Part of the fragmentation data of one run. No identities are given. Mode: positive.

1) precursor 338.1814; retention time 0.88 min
mz: 84.0447, int: 89
mz: 84.0810, int: 77
mz: 85.0287, int: 102
mz: 87.0444, int: 82
mz: 88.0759, int: 294
mz: 98.0603, int: 195
mz: 111.0443, int: 81
mz: 112.0757, int: 126
mz: 118.0864, int: 336
mz: 126.0552, int: 104
mz: 129.0550, int: 86
mz: 142.0865, int: 143
mz: 144.1019, int: 123
mz: 160.0972, int: 999
mz: 174.1129, int: 319
mz: 192.1236, int: 88
mz: 306.1554, int: 125
mz: 320.1710, int: 216

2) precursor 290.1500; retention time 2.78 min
mz: 98.0603, int: 39
mz: 107.0493, int: 78
mz: 125.0950, int: 58
mz: 138.0552, int: 21
mz: 183.1007, int: 47
mz: 184.1085, int: 849
mz: 198.1126, int: 45
mz: 244.1329, int: 19
mz: 272.1274, int: 18
mz: 272.1650, int: 21
mz: 290.1458, int: 999

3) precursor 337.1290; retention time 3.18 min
mz: 139.0733, int: 113
mz: 155.0682, int: 196
mz: 197.1151, int: 182
mz: 213.1100, int: 470
mz: 246.1127, int: 42
mz: 255.1571, int: 647
mz: 273.1190, int: 37
mz: 277.1173, int: 52
mz: 287.1021, int: 38
mz: 291.1328, int: 65
mz: 292.1178, int: 37
mz: 301.1160, int: 41
mz: 305.1134, int: 81
mz: 305.1497, int: 52
mz: 319.1281, int: 178
mz: 319.1660, int: 82
mz: 320.1140, int: 44
mz: 337.1327, int: 999

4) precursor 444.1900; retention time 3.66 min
mz: 243.1023, int: 396
mz: 317.1023, int: 420
mz: 331.1185, int: 446
mz: 335.1130, int: 408
mz: 345.0971, int: 479
mz: 345.1347, int: 720
mz: 349.0917, int: 396
mz: 349.1246, int: 405
mz: 363.1046, int: 726
mz: 363.1484, int: 738
mz: 373.1295, int: 618
mz: 381.1148, int: 672
mz: 391.0931, int: 567
mz: 391.1439, int: 904
mz: 409.1130, int: 999
mz: 409.1611, int: 817
mz: 427.1223, int: 414
mz: 444.1848, int: 505

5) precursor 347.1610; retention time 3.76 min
mz: 214.1102, int: 20
mz: 215.1259, int: 64
mz: 241.0978, int: 179
mz: 242.1051, int: 61
mz: 255.1136, int: 44
mz: 283.1080, int: 57
mz: 287.1393, int: 47
mz: 315.1341, int: 999
mz: 347.1639, int: 588

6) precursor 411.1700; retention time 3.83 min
mz: 197.1150, int: 112
mz: 227.1072, int: 27
mz: 255.1574, int: 195
mz: 269.1177, int: 26
mz: 273.1677, int: 190
mz: 287.1291, int: 29
mz: 301.1093, int: 28
mz: 313.1988, int: 387
mz: 329.1066, int: 30
mz: 329.1347, int: 27
mz: 347.1120, int: 34
mz: 375.1024, int: 26
mz: 375.1522, int: 32
mz: 376.1469, int: 25
mz: 393.1222, int: 43
mz: 393.1671, int: 76
mz: 394.1588, int: 28
mz: 411.1678, int: 999

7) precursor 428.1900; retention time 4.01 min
mz: 301.1077, int: 322
mz: 301.1442, int: 330
mz: 315.1228, int: 346
mz: 319.1181, int: 338
mz: 329.1024, int: 336
mz: 329.1389, int: 526
mz: 333.0973, int: 363
mz: 333.1356, int: 300
mz: 347.1129, int: 548
mz: 347.1502, int: 500
mz: 357.1339, int: 293
mz: 365.1236, int: 551
mz: 375.1069, int: 465
mz: 375.1449, int: 782
mz: 393.1180, int: 999
mz: 393.1564, int: 868
mz: 411.1301, int: 578
mz: 411.1702, int: 298

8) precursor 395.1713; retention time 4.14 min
mz: 97.0261, int: 104
mz: 155.0690, int: 96
mz: 239.1069, int: 57
mz: 255.1576, int: 138
mz: 271.1523, int: 617
mz: 285.1137, int: 65
mz: 313.1089, int: 64
mz: 313.1467, int: 70
mz: 313.1985, int: 856
mz: 317.1061, int: 60
mz: 331.1210, int: 81
mz: 349.1333, int: 74
mz: 359.1093, int: 60
mz: 359.1554, int: 77
mz: 363.1580, int: 74
mz: 377.1312, int: 108
mz: 377.1754, int: 84
mz: 395.1751, int: 999

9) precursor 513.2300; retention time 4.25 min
mz: 97.0262, int: 18
mz: 139.0733, int: 19
mz: 153.0887, int: 21
mz: 227.1259, int: 824
mz: 285.1682, int: 24
mz: 287.1482, int: 21
mz: 331.1732, int: 38
mz: 359.2054, int: 18
mz: 373.2205, int: 134
mz: 389.2154, int: 525
mz: 431.2624, int: 818
mz: 447.2571, int: 30
mz: 513.2352, int: 999

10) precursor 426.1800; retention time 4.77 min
mz: 117.0912, int: 354
mz: 245.1364, int: 253
mz: 285.1124, int: 256
mz: 299.1275, int: 322
mz: 313.1074, int: 260
mz: 317.1392, int: 289
mz: 327.1227, int: 370
mz: 331.1179, int: 390
mz: 345.1341, int: 607
mz: 349.1286, int: 318
mz: 363.1450, int: 517
mz: 373.1286, int: 487
mz: 373.1665, int: 375
mz: 377.1237, int: 250
mz: 391.1371, int: 999
mz: 391.1778, int: 293
mz: 408.1725, int: 273
mz: 409.1483, int: 906

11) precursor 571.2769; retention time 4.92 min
mz: 97.0261, int: 29
mz: 153.0889, int: 35
mz: 227.1259, int: 171
mz: 257.1368, int: 18
mz: 285.1675, int: 90
mz: 287.1465, int: 71
mz: 301.1624, int: 18
mz: 331.1725, int: 24
mz: 343.2095, int: 26
mz: 359.2052, int: 36
mz: 389.2150, int: 37
mz: 403.2324, int: 16
mz: 417.2466, int: 48
mz: 431.2623, int: 51
mz: 447.2571, int: 517
mz: 489.3042, int: 756
mz: 505.3011, int: 29
mz: 571.2772, int: 999

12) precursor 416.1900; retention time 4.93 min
mz: 257.1181, int: 361
mz: 261.1124, int: 367
mz: 285.1124, int: 327
mz: 289.1076, int: 322
mz: 303.1229, int: 558
mz: 317.1388, int: 455
mz: 321.0970, int: 332
mz: 321.1339, int: 465
mz: 331.1180, int: 364
mz: 335.1123, int: 385
mz: 335.1498, int: 599
mz: 345.1339, int: 369
mz: 349.1294, int: 349
mz: 353.1232, int: 397
mz: 363.1448, int: 744
mz: 381.1167, int: 499
mz: 381.1557, int: 999
mz: 399.1709, int: 338

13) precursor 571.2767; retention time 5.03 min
mz: 83.0478, int: 173
mz: 83.0533, int: 43
mz: 104.9810, int: 126
mz: 127.0735, int: 73
mz: 141.0891, int: 66
mz: 155.0661, int: 29
mz: 169.0838, int: 82
mz: 227.1258, int: 120
mz: 229.1036, int: 29
mz: 241.1422, int: 46
mz: 285.1673, int: 124
mz: 287.1469, int: 31
mz: 293.1971, int: 34
mz: 431.2624, int: 56
mz: 447.2574, int: 352
mz: 489.3043, int: 960
mz: 505.2979, int: 30
mz: 571.2777, int: 999

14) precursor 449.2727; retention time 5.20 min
mz: 83.0494, int: 22
mz: 95.0491, int: 19
mz: 109.0649, int: 18
mz: 119.0859, int: 14
mz: 135.0805, int: 15
mz: 151.0752, int: 14
mz: 157.1013, int: 15
mz: 159.0806, int: 14
mz: 297.1124, int: 14
mz: 307.1324, int: 17
mz: 325.1435, int: 21
mz: 339.1599, int: 18
mz: 369.2031, int: 18
mz: 371.1541, int: 14
mz: 385.1670, int: 14
mz: 417.1660, int: 19
mz: 431.1785, int: 38
mz: 449.2718, int: 999

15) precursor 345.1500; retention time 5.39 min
mz: 81.0701, int: 45
mz: 105.0702, int: 44
mz: 107.0860, int: 48
mz: 109.0651, int: 44
mz: 119.0860, int: 62
mz: 131.0859, int: 43
mz: 133.1015, int: 45
mz: 147.0805, int: 47
mz: 157.1017, int: 43
mz: 159.1172, int: 53
mz: 187.1119, int: 43
mz: 189.0920, int: 57
mz: 245.1000, int: 41
mz: 277.1077, int: 41
mz: 292.1264, int: 42
mz: 309.2621, int: 115
mz: 327.1644, int: 55
mz: 345.1520, int: 999

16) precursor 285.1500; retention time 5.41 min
mz: 93.0104, int: 999
mz: 107.0858, int: 35
mz: 109.0650, int: 32
mz: 115.0756, int: 37
mz: 117.0912, int: 460
mz: 119.0858, int: 40
mz: 147.0809, int: 42
mz: 151.0523, int: 584
mz: 161.0964, int: 39
mz: 165.0918, int: 35
mz: 175.1336, int: 60
mz: 179.1068, int: 38
mz: 189.0916, int: 41
mz: 193.0863, int: 41
mz: 207.1016, int: 63
mz: 209.0952, int: 52
mz: 221.1176, int: 40
mz: 285.1524, int: 98

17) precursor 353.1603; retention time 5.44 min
mz: 145.1013, int: 492
mz: 157.1013, int: 593
mz: 159.1173, int: 565
mz: 171.1171, int: 492
mz: 173.0966, int: 525
mz: 187.1120, int: 596
mz: 215.1074, int: 618
mz: 229.1228, int: 973
mz: 243.1388, int: 624
mz: 247.1338, int: 505
mz: 257.1173, int: 713
mz: 271.1333, int: 596
mz: 275.1284, int: 667
mz: 289.1441, int: 990
mz: 307.1546, int: 710
mz: 317.1388, int: 842
mz: 335.1513, int: 992
mz: 353.1624, int: 999

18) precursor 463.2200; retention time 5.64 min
mz: 83.0495, int: 724
mz: 93.0700, int: 675
mz: 95.0494, int: 701
mz: 107.0857, int: 878
mz: 109.0652, int: 999
mz: 111.0443, int: 625
mz: 119.0860, int: 820
mz: 121.1016, int: 607
mz: 125.0601, int: 677
mz: 135.0808, int: 708
mz: 147.0808, int: 609
mz: 173.0966, int: 678
mz: 201.0911, int: 598
mz: 265.1231, int: 727
mz: 353.1766, int: 714
mz: 399.1833, int: 603
mz: 431.1345, int: 606
mz: 447.3503, int: 969

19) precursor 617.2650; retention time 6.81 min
mz: 83.0495, int: 16
mz: 127.0755, int: 7
mz: 153.0894, int: 15
mz: 155.0683, int: 6
mz: 169.0849, int: 16
mz: 183.1008, int: 6
mz: 227.1261, int: 144
mz: 285.1677, int: 180
mz: 287.1476, int: 15
mz: 331.1717, int: 12
mz: 359.2068, int: 13
mz: 389.2153, int: 22
mz: 417.2471, int: 11
mz: 431.2618, int: 43
mz: 447.2575, int: 231
mz: 489.3045, int: 64
mz: 494.2315, int: 15
mz: 617.2654, int: 999

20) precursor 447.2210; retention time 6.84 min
mz: 81.0700, int: 42
mz: 93.0699, int: 42
mz: 95.0493, int: 45
mz: 95.0854, int: 47
mz: 105.0702, int: 41
mz: 107.0857, int: 52
mz: 109.0649, int: 51
mz: 119.0859, int: 60
mz: 123.0805, int: 45
mz: 145.1013, int: 41
mz: 159.1171, int: 41
mz: 161.0964, int: 41
mz: 173.0968, int: 44
mz: 175.1124, int: 40
mz: 295.1329, int: 43
mz: 383.1855, int: 44
mz: 429.1927, int: 45
mz: 447.2174, int: 999

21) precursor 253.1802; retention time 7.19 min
mz: 105.0701, int: 149
mz: 107.0857, int: 240
mz: 109.1014, int: 147
mz: 119.0858, int: 198
mz: 133.1014, int: 253
mz: 147.0808, int: 158
mz: 147.1171, int: 168
mz: 151.0757, int: 148
mz: 161.0964, int: 159
mz: 175.1121, int: 244
mz: 179.1073, int: 162
mz: 193.0863, int: 238
mz: 193.1230, int: 261
mz: 207.1374, int: 136
mz: 221.1188, int: 188
mz: 221.1544, int: 264
mz: 235.1333, int: 260
mz: 253.1788, int: 999

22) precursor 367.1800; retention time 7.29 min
mz: 123.0809, int: 520
mz: 135.0809, int: 533
mz: 159.0807, int: 614
mz: 159.1172, int: 603
mz: 173.0968, int: 579
mz: 177.0915, int: 887
mz: 205.0862, int: 999
mz: 215.1075, int: 517
mz: 229.1233, int: 771
mz: 243.1381, int: 708
mz: 247.1330, int: 555
mz: 261.1482, int: 521
mz: 271.1337, int: 698
mz: 275.1286, int: 641
mz: 289.1441, int: 856
mz: 303.1599, int: 649
mz: 317.1391, int: 721
mz: 349.1656, int: 830

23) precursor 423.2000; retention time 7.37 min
mz: 115.0756, int: 82
mz: 117.0913, int: 111
mz: 119.0857, int: 82
mz: 138.9505, int: 73
mz: 157.1014, int: 82
mz: 211.1120, int: 76
mz: 225.1281, int: 75
mz: 267.1386, int: 105
mz: 285.1485, int: 80
mz: 299.1644, int: 88
mz: 313.1434, int: 92
mz: 327.1593, int: 115
mz: 341.1760, int: 74
mz: 345.1707, int: 98
mz: 373.1661, int: 84
mz: 391.1808, int: 80
mz: 405.1905, int: 86
mz: 423.2028, int: 999

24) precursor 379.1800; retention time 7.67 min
mz: 107.0855, int: 299
mz: 119.0860, int: 316
mz: 157.1011, int: 332
mz: 170.9230, int: 508
mz: 213.1278, int: 325
mz: 229.1440, int: 445
mz: 241.1230, int: 381
mz: 255.1375, int: 400
mz: 283.1332, int: 326
mz: 287.1284, int: 332
mz: 287.1641, int: 343
mz: 301.1439, int: 481
mz: 315.1591, int: 368
mz: 319.1543, int: 301
mz: 333.1703, int: 338
mz: 347.1498, int: 353
mz: 361.1652, int: 457
mz: 379.1750, int: 999

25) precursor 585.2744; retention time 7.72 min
mz: 155.0694, int: 6
mz: 211.1304, int: 11
mz: 225.1480, int: 6
mz: 227.1256, int: 78
mz: 285.1671, int: 128
mz: 343.2096, int: 14
mz: 345.1902, int: 10
mz: 357.2258, int: 13
mz: 359.2047, int: 29
mz: 373.2209, int: 7
mz: 389.2156, int: 23
mz: 417.2447, int: 27
mz: 431.2619, int: 33
mz: 447.2569, int: 227
mz: 489.3040, int: 62
mz: 505.2994, int: 21
mz: 521.2766, int: 19
mz: 585.2747, int: 999

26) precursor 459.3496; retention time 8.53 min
mz: 81.0700, int: 21
mz: 93.0700, int: 36
mz: 107.0856, int: 52
mz: 109.0651, int: 35
mz: 119.0859, int: 42
mz: 121.1014, int: 22
mz: 133.1011, int: 20
mz: 139.0740, int: 22
mz: 163.0760, int: 37
mz: 171.1165, int: 36
mz: 241.1696, int: 999
mz: 301.1091, int: 20
mz: 359.1509, int: 49
mz: 393.1387, int: 266
mz: 395.1361, int: 300
mz: 447.3461, int: 21

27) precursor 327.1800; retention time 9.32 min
mz: 98.9843, int: 893
mz: 174.9924, int: 159
mz: 251.0009, int: 27
mz: 277.1798, int: 29
mz: 327.1782, int: 999

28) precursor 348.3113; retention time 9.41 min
mz: 85.1014, int: 37
mz: 88.0759, int: 84
mz: 100.0758, int: 23
mz: 102.0915, int: 22
mz: 106.0864, int: 14
mz: 116.1071, int: 16
mz: 118.0864, int: 419
mz: 135.0806, int: 10
mz: 144.1021, int: 62
mz: 146.1174, int: 9
mz: 162.1128, int: 158
mz: 222.1492, int: 19
mz: 330.3004, int: 46
mz: 348.3139, int: 999

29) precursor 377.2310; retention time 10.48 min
mz: 81.0703, int: 70
mz: 93.0700, int: 55
mz: 95.0858, int: 86
mz: 105.0700, int: 54
mz: 107.0857, int: 59
mz: 109.1014, int: 67
mz: 119.0859, int: 64
mz: 121.1014, int: 54
mz: 123.0805, int: 38
mz: 131.0859, int: 43
mz: 133.1015, int: 66
mz: 135.0807, int: 45
mz: 149.0963, int: 38
mz: 157.1013, int: 39
mz: 159.1167, int: 46
mz: 187.9603, int: 41
mz: 345.2067, int: 39
mz: 377.2307, int: 999

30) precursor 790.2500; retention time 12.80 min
mz: 91.0575, int: 808
mz: 149.0451, int: 90
mz: 167.0559, int: 318
mz: 223.0643, int: 180
mz: 225.0439, int: 269
mz: 237.0797, int: 990
mz: 239.0961, int: 110
mz: 268.9785, int: 96
mz: 281.0514, int: 118
mz: 285.0104, int: 680
mz: 299.0621, int: 999
mz: 303.0216, int: 57
mz: 344.9775, int: 99
mz: 355.0709, int: 916
mz: 359.0294, int: 731
mz: 371.1010, int: 205
mz: 373.0829, int: 99
mz: 429.0894, int: 217

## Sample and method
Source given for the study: environmental samples
Instrument: Q Exactive
Study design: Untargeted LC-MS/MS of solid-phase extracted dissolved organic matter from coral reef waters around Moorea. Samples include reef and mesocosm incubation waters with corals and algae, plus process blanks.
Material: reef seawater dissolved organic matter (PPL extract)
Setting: coral reef, Moorea
Extract: solid-phase extraction (PPL)
Study: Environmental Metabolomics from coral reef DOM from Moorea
